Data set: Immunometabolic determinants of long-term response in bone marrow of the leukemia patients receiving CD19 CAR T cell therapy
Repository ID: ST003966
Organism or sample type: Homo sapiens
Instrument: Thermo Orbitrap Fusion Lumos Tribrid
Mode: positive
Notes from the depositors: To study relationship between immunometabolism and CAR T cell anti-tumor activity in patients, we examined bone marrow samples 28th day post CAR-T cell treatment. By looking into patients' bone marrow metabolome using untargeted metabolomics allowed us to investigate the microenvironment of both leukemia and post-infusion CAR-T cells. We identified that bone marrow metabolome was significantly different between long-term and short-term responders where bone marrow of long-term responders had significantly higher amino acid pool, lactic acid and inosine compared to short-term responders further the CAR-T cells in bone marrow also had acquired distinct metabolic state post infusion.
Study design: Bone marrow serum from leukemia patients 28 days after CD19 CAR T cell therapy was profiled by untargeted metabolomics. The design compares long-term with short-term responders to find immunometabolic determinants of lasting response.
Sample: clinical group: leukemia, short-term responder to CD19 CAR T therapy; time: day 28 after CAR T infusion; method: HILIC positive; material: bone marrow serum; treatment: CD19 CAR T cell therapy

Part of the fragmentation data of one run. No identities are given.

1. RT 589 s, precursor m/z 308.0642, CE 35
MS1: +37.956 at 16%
**MAIN PEAKS (over 10%)** 262.0316, 220.0208, 244.0209, 178.0099, 261.0303
**OTHER PEAKS (up to 10%)** 101.0080, 119.0186, 285.0476, 177.0093, 219.0198, 263.0284, 89.0594, 159.9993, 102.0088

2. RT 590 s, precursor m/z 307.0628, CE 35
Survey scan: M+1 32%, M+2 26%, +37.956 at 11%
**MAIN PEAKS (over 10%)** 263.0276, 245.0169, 221.0170, 179.0064, 160.9957, 203.0063, 101.0079, 103.0054
**OTHER PEAKS (up to 10%)** 119.0186, 227.0064, 262.0314, 121.0163, 286.0444, 89.0593

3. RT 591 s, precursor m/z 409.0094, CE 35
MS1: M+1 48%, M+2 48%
**MAIN PEAKS (over 10%)** 261.0300, 243.0195, 345.0160, 221.0153, 327.0057, 363.0269, 262.0313, 225.0089
**OTHER PEAKS (up to 10%)** 244.0205, 203.0047, 219.0197, 201.0091, 284.0462, 266.0348

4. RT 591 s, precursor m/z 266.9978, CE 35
**MAIN PEAKS (over 10%)** 221.0155, 119.0186, 101.0080, 179.0048, 244.0313
**OTHER PEAKS (up to 10%)** 203.0049, 160.9941, 239.0261

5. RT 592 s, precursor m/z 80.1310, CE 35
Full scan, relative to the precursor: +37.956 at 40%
**MAIN PEAKS (over 10%)** 62.0884, 44.0462, 60.0744
**OTHER PEAKS (up to 10%)** 60.9298, 50.9871, 65.0401, 48.8967

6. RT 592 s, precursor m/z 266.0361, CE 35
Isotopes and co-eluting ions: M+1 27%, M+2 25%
**MAIN PEAKS (over 10%)** 221.0153, 149.0954, 150.0994, 243.8517, 88.0752, 80.1048, 128.1066

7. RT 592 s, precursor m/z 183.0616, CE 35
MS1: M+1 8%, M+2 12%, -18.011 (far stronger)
**MAIN PEAKS (over 10%)** 119.0188, 101.0082, 142.0348, 124.0242, 160.0454, 82.9976, 40.9872
**OTHER PEAKS (up to 10%)** 59.9301, 118.0348, 100.0242, 118.9671, 42.0338, 137.0291, 165.0506

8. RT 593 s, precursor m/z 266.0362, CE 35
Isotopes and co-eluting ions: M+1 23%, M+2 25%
**MAIN PEAKS (over 10%)** 221.0156, 101.0081, 203.0049, 119.0186, 179.0049, 244.0315, 160.9943
**OTHER PEAKS (up to 10%)** 82.9976

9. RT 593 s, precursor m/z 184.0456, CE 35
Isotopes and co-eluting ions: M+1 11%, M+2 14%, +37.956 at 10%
**MAIN PEAKS (over 10%)** 119.0185, 101.0080, 120.0193, 137.0290, 142.0345, 143.0356
**OTHER PEAKS (up to 10%)** 102.0089, 160.0448, 40.9871, 161.0463, 161.0402, 138.0300, 137.0403, 101.0194

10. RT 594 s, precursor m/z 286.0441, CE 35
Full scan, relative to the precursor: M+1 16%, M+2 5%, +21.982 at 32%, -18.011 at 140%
**MAIN PEAKS (over 10%)** 221.0160, 182.0217, 101.0080, 245.0165, 199.0826, 219.2039, 74.8727, 50.9805, 219.0216, 130.8357, 50.9756

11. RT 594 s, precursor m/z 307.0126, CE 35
**MAIN PEAKS (over 10%)** 261.0301, 243.0195, 219.0195, 177.0090, 101.0080
**OTHER PEAKS (up to 10%)** 119.0185, 201.0089, 158.9984, 284.0461, 225.0087, 217.0405

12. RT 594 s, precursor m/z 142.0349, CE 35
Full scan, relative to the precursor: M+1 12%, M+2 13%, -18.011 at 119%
**MAIN PEAKS (over 10%)** 61.9277, 121.0160, 81.0696, 103.0052, 44.0492, 51.0762
